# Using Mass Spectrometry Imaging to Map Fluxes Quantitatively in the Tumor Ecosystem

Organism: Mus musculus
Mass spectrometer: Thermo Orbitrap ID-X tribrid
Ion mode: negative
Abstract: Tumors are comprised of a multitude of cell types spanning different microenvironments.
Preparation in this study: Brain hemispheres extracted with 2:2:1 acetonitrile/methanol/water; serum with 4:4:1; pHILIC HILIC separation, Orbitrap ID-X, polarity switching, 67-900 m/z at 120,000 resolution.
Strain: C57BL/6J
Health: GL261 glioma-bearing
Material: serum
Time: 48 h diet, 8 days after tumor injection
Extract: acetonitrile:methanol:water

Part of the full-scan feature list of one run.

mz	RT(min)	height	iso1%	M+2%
312.904	9.87	3.6e3	-	-
275.882	9.87	3.1e3	-	-
352.903	9.91	3.6e3	-	-
194.908	9.91	3.4e3	-	-
284.270	9.95	9.8e3	-	-
560.841	9.95	7.6e3	-	-
156.941	9.95	5.8e3	-	-
80.965	9.95	4.0e3	-	-
472.858	9.95	3.7e3	-	-
107.935	9.95	3.7e3	-	-
450.880	9.95	3.5e3	-	-
328.838	9.95	3.1e3	-	-
174.953	9.98	2.5e4	-	-
91.031	9.98	2.4e4	-	-
194.906	9.98	5.5e3	-	-
156.943	10.02	1.3e4	-	-
336.845	10.02	5.0e3	26	-
121.030	10.02	3.5e3	-	-
327.841	10.06	3.2e4	14	-
327.342	10.06	4.9e3	-	-
328.340	10.06	4.0e3	-	-
98.956	10.06	3.7e3	-	-
166.054	10.10	8.6e3	-	-
336.848	10.10	4.9e3	27	-
255.227	10.10	4.4e3	-	-
415.823	10.10	4.4e3	-	-
736.806	10.10	3.5e3	-	-
765.833	10.10	2.8e3	-	-
135.972	10.13	1.4e5	-	-
196.939	10.13	1.3e5	-	-
372.892	10.13	7.1e3	-	-
659.815	10.13	2.9e3	-	-
350.909	10.17	6.3e3	-	-
294.890	10.17	4.4e3	-	-
174.949	10.17	3.8e3	-	-
572.814	10.21	1.6e4	-	-
584.939	10.21	5.6e3	-	-
594.796	10.21	4.5e3	-	-
537.877	10.21	4.5e3	-	-
135.972	10.24	1.5e5	-	-
174.961	10.24	3.1e4	-	-
156.951	10.24	1.5e4	-	-
94.983	10.24	6.0e3	-	-
96.962	10.24	6.0e3	-	-
332.337	10.24	4.5e3	-	-
156.954	10.24	4.0e3	-	-
91.031	10.28	2.3e4	-	-
95.953	10.32	3.1e3	-	-
174.953	10.35	1.9e4	-	-
156.943	10.35	1.2e4	-	-
647.840	10.35	3.5e3	-	-
101.025	10.35	3.3e3	-	-
96.970	10.35	3.2e3	-	-
95.952	10.39	5.7e3	-	-
434.834	10.39	4.8e3	-	-
173.425	10.39	2.8e3	-	-
337.321	10.43	8.8e3	-	-
338.818	10.43	5.7e3	-	-
255.226	10.43	4.0e3	-	-
425.802	10.43	2.8e3	-	-
342.318	10.47	1.3e5	-	-
337.820	10.47	3.8e4	21	-
341.819	10.47	1.4e4	-	-
317.863	10.47	1.1e4	-	-
336.822	10.47	9.3e3	-	-
430.299	10.47	8.0e3	26	-
337.324	10.47	6.6e3	-	-
236.920	10.47	3.1e3	-	-
518.282	10.47	2.7e3	-	-
341.319	10.50	1.9e4	-	-
166.056	10.50	4.4e3	-	-
340.821	10.50	3.1e3	-	-
78.960	10.54	1.3e4	-	-
342.817	10.54	1.1e4	52	-
89.026	10.54	7.3e3	-	-
94.982	10.54	5.3e3	-	-
92.036	10.54	4.8e3	-	-
96.962	10.54	3.7e3	-	-
112.988	10.54	3.6e3	-	-
691.904	10.58	2.8e3	-	-
199.134	10.58	2.7e3	-	-
329.029	10.58	2.7e3	-	-
357.025	10.61	9.6e3	19	-
350.911	10.61	5.5e3	-	-
658.976	10.61	5.0e3	-	-
118.942	10.61	4.0e3	-	-
332.340	10.61	3.9e3	-	-
603.921	10.61	3.2e3	-	-
592.931	10.61	3.1e3	-	-
680.914	10.61	3.0e3	-	-
590.822	10.61	2.8e3	-	-
604.904	10.65	5.6e3	-	-
327.344	10.65	2.8e3	-	-
92.022	10.65	2.8e3	-	-
131.082	10.65	2.8e3	-	-
156.943	10.73	1.3e4	-	-
129.057	10.73	4.1e3	-	-
317.860	10.80	1.3e4	-	-
608.885	10.80	7.6e3	-	-
255.226	10.80	4.7e3	-	-
312.904	10.80	3.7e3	-	-
327.346	10.80	3.5e3	-	-
125.901	10.80	3.4e3	-	-
557.836	10.80	3.2e3	-	-
592.832	10.80	2.9e3	-	-
95.953	10.80	2.7e3	-	-
196.939	10.84	1.4e5	-	-
548.868	10.84	8.8e4	-	-
174.953	10.84	2.3e4	-	-
216.927	10.84	1.6e4	-	-
636.850	10.84	5.7e3	-	-
236.931	10.84	2.7e3	-	-
89.026	10.87	7.8e3	-	-
238.894	10.87	7.7e3	-	-
112.988	10.87	3.5e3	-	-
571.831	10.87	3.5e3	-	-
174.962	10.91	3.0e4	-	-
156.950	10.91	2.5e4	-	-
94.982	10.91	5.6e3	-	-
92.036	10.91	5.0e3	-	-
96.962	10.91	4.7e3	-	-
235.923	10.91	3.8e3	-	-
143.071	10.91	3.3e3	-	-
372.892	10.95	7.8e3	23	-
107.935	10.95	6.9e3	-	-
648.822	10.95	5.6e3	-	-
559.859	10.95	3.1e3	-	-
414.859	10.98	1.1e4	-	-
175.933	10.98	7.5e3	-	-
746.814	10.98	7.4e3	-	-
158.925	10.98	4.0e3	-	-
326.848	10.98	4.0e3	-	-
396.861	10.98	2.8e3	-	-
125.900	11.02	1.2e4	-	-
318.858	11.02	1.0e4	-	-
105.937	11.06	8.5e3	-	-
655.868	11.06	6.7e3	-	-
80.965	11.06	6.5e3	-	-
330.912	11.06	5.7e3	-	-
294.893	11.06	4.1e3	-	-
550.846	11.06	3.3e3	-	-
556.853	11.06	2.9e3	-	-
256.908	11.06	2.8e3	-	-
175.934	11.06	2.8e3	-	-
654.885	11.10	4.6e3	-	-
570.850	11.13	1.6e4	-	-
350.935	11.13	5.5e3	-	-
388.868	11.13	3.4e3	-	-
806.832	11.13	2.7e3	-	-
610.929	11.21	8.0e3	-	-
698.912	11.21	5.7e3	-	-
809.258	11.21	4.5e3	71	-
237.127	11.21	3.4e3	-	-
699.895	11.21	3.2e3	-	-
586.824	11.21	2.8e3	-	-
145.099	11.24	1.0e5	-	-
174.963	11.24	2.4e4	-	-
116.072	11.24	1.5e4	-	-
174.964	11.24	1.1e4	-	-
234.938	11.24	8.3e3	-	-
599.939	11.24	6.5e3	-	-
523.930	11.24	5.1e3	-	-
388.877	11.24	4.7e3	-	-
710.885	11.24	4.3e3	-	-
622.903	11.24	4.1e3	-	-
696.936	11.24	4.1e3	-	-
687.921	11.24	3.9e3	-	-
337.822	11.24	2.7e3	-	-
125.900	11.28	1.3e4	-	-
848.956	11.28	4.3e3	-	-
683.983	11.28	3.9e3	-	-
196.867	11.28	3.4e3	-	-
841.080	11.28	3.0e3	-	-
76.970	11.32	5.8e4	-	-
672.992	11.32	4.4e4	12	-
365.026	11.32	6.6e3	-	-
596.001	11.32	4.4e3	-	-
255.226	11.32	3.8e3	-	-
128.036	11.32	3.7e3	-	-
596.982	11.32	3.3e3	-	-
101.061	11.32	3.1e3	-	-
760.974	11.32	3.0e3	-	-
716.956	11.32	2.9e3	-	-
746.044	11.32	2.8e3	-	-
103.040	11.35	6.2e4	-	-
343.045	11.35	3.7e4	7	-
116.072	11.35	8.9e3	-	-
129.056	11.35	8.5e3	-	-
80.965	11.35	7.1e3	-	-
665.115	11.35	6.7e3	-	-
585.009	11.35	5.9e3	-	-
497.027	11.35	4.6e3	-	-
669.054	11.35	3.2e3	-	-
843.043	11.35	3.0e3	-	-
540.991	11.35	3.0e3	-	-
174.969	11.35	2.9e3	-	-
94.982	11.39	7.3e3	-	-
511.956	11.39	5.1e3	-	-
185.091	11.39	4.6e3	-	-
255.241	11.39	4.6e3	-	-
819.098	11.39	4.0e3	-	-
658.063	11.39	3.8e3	-	-
343.034	11.39	3.1e3	-	-
654.125	11.39	3.0e3	-	-
313.186	11.39	2.7e3	-	-
174.961	11.43	3.1e4	-	-
88.040	11.43	6.0e3	-	-
118.993	11.43	5.8e3	-	-
112.988	11.43	4.4e3	-	-
121.030	11.43	4.4e3	-	-
696.951	11.46	5.2e3	-	-
115.041	11.46	4.2e3	-	-
227.203	11.50	1.3e4	-	-
611.912	11.50	7.4e3	-	-
279.235	11.50	6.5e3	-	-
694.974	11.50	5.7e3	-	-
94.993	11.50	3.5e3	-	-
534.919	11.50	3.3e3	-	-
771.964	11.50	3.1e3	-	-
174.959	11.54	2.6e4	-	-
610.930	11.54	7.9e3	-	-
255.241	11.54	5.2e3	-	-
621.920	11.54	2.9e3	-	-
687.921	11.54	2.8e3	-	-
94.982	11.58	5.8e3	-	-
96.960	11.61	1.3e5	-	-
350.935	11.61	4.4e3	-	-
327.843	11.61	4.3e3	-	-
101.025	11.61	4.0e3	-	-
194.927	11.65	3.2e3	-	-
95.953	11.65	3.0e3	-	-
173.424	11.69	3.2e3	-	-
342.319	11.72	6.3e3	-	-
712.916	11.72	3.2e3	-	-
130.088	11.76	2.5e4	-	-
252.934	11.76	1.5e4	-	-
174.949	11.76	4.8e3	-	-
80.965	11.76	4.8e3	-	-
224.985	11.76	4.6e3	-	-
93.019	11.76	4.1e3	-	-
636.906	11.76	4.0e3	-	-
625.916	11.76	3.5e3	-	-
156.940	11.76	3.5e3	-	-
548.979	11.76	3.3e3	-	-
744.962	11.76	3.2e3	-	-
178.059	11.76	3.0e3	-	-
174.108	11.80	9.2e4	3	7
105.936	11.80	2.7e4	-	-
722.980	11.80	1.2e4	30	-
547.016	11.80	9.0e3	31	-
94.992	11.80	4.0e3	-	-
699.146	11.80	3.3e3	-	-
156.078	11.80	2.9e3	-	-
700.149	11.80	2.8e3	-	-
635.924	11.80	2.7e3	-	-
537.933	11.80	2.7e3	-	-
525.033	11.83	3.4e4	29	7
700.998	11.83	1.5e4	51	15
371.051	11.83	8.2e3	35	-
175.111	11.83	7.6e3	-	-
177.117	11.83	3.3e3	-	-
326.866	11.91	4.5e3	-	-
624.933	11.91	4.1e3	-	-
234.928	11.94	2.8e3	-	-
156.950	11.98	2.7e4	-	-
156.942	11.98	7.4e3	-	-
372.892	11.98	6.3e3	-	-
92.022	11.98	2.7e3	-	-
274.882	12.05	2.3e4	-	-
550.831	12.05	1.4e4	-	-
234.938	12.05	1.1e4	-	-
350.909	12.05	5.2e3	-	-
748.777	12.05	3.8e3	-	-
405.843	12.05	3.7e3	-	-
138.937	12.05	3.4e3	-	-
332.340	12.05	2.8e3	-	-
272.925	12.09	9.0e4	-	-
92.036	12.09	5.3e3	-	-
79.957	12.09	5.3e3	-	-
754.842	12.09	5.0e3	-	-
112.988	12.09	4.5e3	-	-
91.031	12.13	2.5e4	-	-
726.796	12.13	8.2e3	-	-
87.009	12.13	4.7e3	-	-
350.934	12.13	4.3e3	-	-
538.860	12.13	3.3e3	-	-
281.251	12.16	9.7e3	-	-
95.980	12.16	5.3e3	-	-
194.927	12.16	5.1e3	-	-
255.226	12.16	4.2e3	-	-
625.859	12.16	3.5e3	-	-
626.843	12.16	3.2e3	-	-
196.940	12.20	1.4e5	-	-
702.850	12.20	8.5e3	-	-
637.832	12.20	4.2e3	-	-
174.949	12.20	3.7e3	-	-
571.832	12.20	3.0e3	-	-
176.917	12.24	3.4e4	-	-
171.104	12.24	7.2e3	19	-
724.832	12.28	1.8e4	-	-
549.851	12.28	1.3e4	-	-
214.938	12.28	1.2e4	-	-
83.025	12.28	7.1e3	-	-
176.962	12.28	6.0e3	-	-
643.895	12.28	3.9e3	-	-
98.956	12.28	3.7e3	-	-
194.929	12.28	3.5e3	-	-
743.852	12.28	3.1e3	-	-
549.872	12.28	2.9e3	-	-
666.859	12.31	6.4e3	-	-
312.916	12.31	2.9e3	-	-
124.041	12.31	2.8e3	-	-
93.002	12.35	1.1e5	-	-
116.072	12.35	6.0e3	-	-
96.962	12.35	3.8e3	-	-
174.961	12.39	2.9e4	-	-
156.950	12.39	2.6e4	-	-
91.023	12.39	5.5e3	-	-
129.057	12.39	3.5e3	-	-
100.986	12.39	2.7e3	-	-
162.986	12.39	2.7e3	-	-
317.863	12.43	7.8e3	-	-
584.939	12.43	7.0e3	-	-
372.892	12.43	6.7e3	-	-
112.988	12.43	4.8e3	-	-
567.885	12.43	4.0e3	-	-
272.936	12.43	3.2e3	-	-
572.813	12.46	1.3e4	-	-
80.965	12.46	6.9e3	-	-
256.908	12.46	3.2e3	-	-
96.970	12.50	6.4e3	-	-
654.886	12.50	5.6e3	-	-
95.953	12.50	3.5e3	-	-
92.022	12.54	5.9e3	-	-
112.052	12.54	4.0e3	-	-
91.040	12.54	3.2e3	-	-
214.833	12.57	2.7e3	-	-
677.851	12.61	3.6e3	-	-
135.046	12.61	3.5e3	-	-
96.977	12.61	3.3e3	-	-
230.916	12.61	2.9e3	-	-
760.903	12.65	1.3e4	-	-
608.884	12.65	8.1e3	-	-
93.009	12.65	7.0e3	-	-
134.047	12.65	4.1e3	-	-
782.885	12.65	4.0e3	-	-
150.002	12.65	3.7e3	-	-
655.872	12.65	3.6e3	-	-
123.902	12.69	3.5e4	-	-
174.961	12.69	2.5e4	-	-
350.935	12.69	4.0e3	-	-
107.935	12.72	5.9e3	-	-
537.876	12.72	4.9e3	-	-
156.950	12.76	2.2e4	-	-
68.996	12.76	4.3e3	-	-
85.029	12.76	3.8e3	-	-
234.928	12.76	2.8e3	-	-
96.960	12.80	1.4e5	-	-
80.965	12.80	6.6e3	-	-
115.040	12.80	5.7e3	-	-
255.242	12.80	4.9e3	-	-
194.868	12.80	4.0e3	-	-
130.088	12.84	2.6e4	-	-
94.993	12.84	1.0e4	-	-
252.936	12.84	8.5e3	-	-
176.918	12.84	6.5e3	-	-
637.835	12.84	5.8e3	-	-
678.834	12.84	2.7e3	-	-
212.912	12.87	5.5e3	-	-
374.867	12.87	5.3e3	-	-
784.861	12.87	3.4e3	-	-
765.832	12.87	3.2e3	-	-
157.088	12.87	2.7e3	-	-
96.970	12.91	4.3e3	-	-
124.040	12.91	4.2e3	-	-
753.857	12.91	3.2e3	-	-
655.869	12.95	5.7e3	-	-
116.072	12.95	5.3e3	-	-
350.910	12.95	4.4e3	-	-
388.868	12.95	4.2e3	-	-
174.949	12.95	3.5e3	-	-
114.936	12.95	2.7e3	-	-
125.900	12.98	1.5e4	-	-
75.009	12.98	3.0e3	-	-
452.857	12.98	2.7e3	-	-
93.002	13.02	1.0e5	-	-
234.936	13.02	4.8e4	-	-
174.961	13.02	2.7e4	-	-
156.950	13.02	2.4e4	-	-
78.960	13.02	1.6e4	-	-
91.024	13.02	6.7e3	-	-
94.982	13.02	6.5e3	-	-
92.036	13.02	5.1e3	-	-
212.914	13.02	3.6e3	-	-
318.980	13.02	3.0e3	-	-
374.880	13.06	4.0e4	-	-
230.914	13.06	5.7e3	-	-
342.319	13.06	4.4e3	-	-
112.988	13.06	4.3e3	-	-
118.994	13.06	4.0e3	-	-
